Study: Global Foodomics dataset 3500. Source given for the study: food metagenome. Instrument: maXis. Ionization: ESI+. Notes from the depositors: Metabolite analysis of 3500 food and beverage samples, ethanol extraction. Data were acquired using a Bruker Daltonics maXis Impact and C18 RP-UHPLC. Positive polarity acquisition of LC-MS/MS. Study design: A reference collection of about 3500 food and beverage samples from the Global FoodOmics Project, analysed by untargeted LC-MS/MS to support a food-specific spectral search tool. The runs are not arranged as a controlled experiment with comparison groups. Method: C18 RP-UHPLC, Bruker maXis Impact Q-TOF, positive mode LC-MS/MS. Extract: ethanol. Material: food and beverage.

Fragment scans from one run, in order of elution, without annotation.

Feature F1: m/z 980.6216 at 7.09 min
496.340 = 100.0
497.344 = 25.0
184.074 = 13.8
104.108 = 5.7
498.346 = 4.5
478.328 = 4.0

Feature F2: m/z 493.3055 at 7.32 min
184.073 = 100.0
339.290 = 56.5
155.010 = 49.9
104.107 = 19.4
125.001 = 18.2
340.292 = 13.5
381.181 = 12.1
247.238 = 8.1
156.139 = 6.4
265.255 = 6.4

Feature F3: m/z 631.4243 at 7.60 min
353.200 = 100.0
335.189 = 23.8
354.203 = 20.8
231.090 = 12.5
371.212 = 11.3
631.427 = 9.7
198.148 = 5.7
337.106 = 4.6
247.085 = 4.5
336.195 = 3.7

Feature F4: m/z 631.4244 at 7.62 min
353.200 = 100.0
335.190 = 25.6
354.204 = 21.7
371.211 = 14.5
231.090 = 11.5
631.424 = 10.4
247.083 = 5.8
337.108 = 5.2
336.194 = 4.1
198.148 = 4.0

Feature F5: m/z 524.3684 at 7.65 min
184.073 = 100.0
524.370 = 27.7
104.107 = 23.2
185.077 = 6.9
506.359 = 5.3
124.999 = 5.0
341.304 = 3.8
258.112 = 2.5
86.098 = 2.2

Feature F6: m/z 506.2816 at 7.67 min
353.200 = 100.0
335.190 = 81.8
281.144 = 41.3
336.195 = 23.3
354.202 = 19.6
335.256 = 12.9
261.224 = 9.1
282.147 = 8.9
355.194 = 8.6
317.177 = 8.2

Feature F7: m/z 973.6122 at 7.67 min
613.483 = 100.0
335.258 = 66.8
614.485 = 44.2
337.274 = 28.8
261.221 = 21.2
353.269 = 19.8
336.261 = 15.4
333.242 = 14.1
631.493 = 13.8
595.474 = 12.8

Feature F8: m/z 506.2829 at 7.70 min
353.195 = 100.0
335.189 = 46.1

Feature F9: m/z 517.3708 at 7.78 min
517.371 = 100.0
184.073 = 19.0
369.194 = 2.6
104.107 = 2.5
337.272 = 2.1
387.212 = 2.0
335.191 = 1.9
355.215 = 1.7
373.225 = 1.5

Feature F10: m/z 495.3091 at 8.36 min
495.309 = 100.0
184.073 = 34.6
363.169 = 15.4
493.331 = 8.2

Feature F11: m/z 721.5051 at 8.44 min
721.509 = 100.0
577.521 = 15.6
308.295 = 12.3
551.502 = 12.2
313.272 = 6.1
578.522 = 6.0
552.513 = 4.9
579.545 = 4.6
603.532 = 4.2
719.444 = 3.8

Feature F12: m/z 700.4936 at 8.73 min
306.279 = 100.0
307.282 = 19.7
577.521 = 10.7
603.538 = 8.0
601.505 = 7.0
599.505 = 6.8
575.505 = 6.0
600.515 = 5.4
308.290 = 3.8
602.517 = 3.0
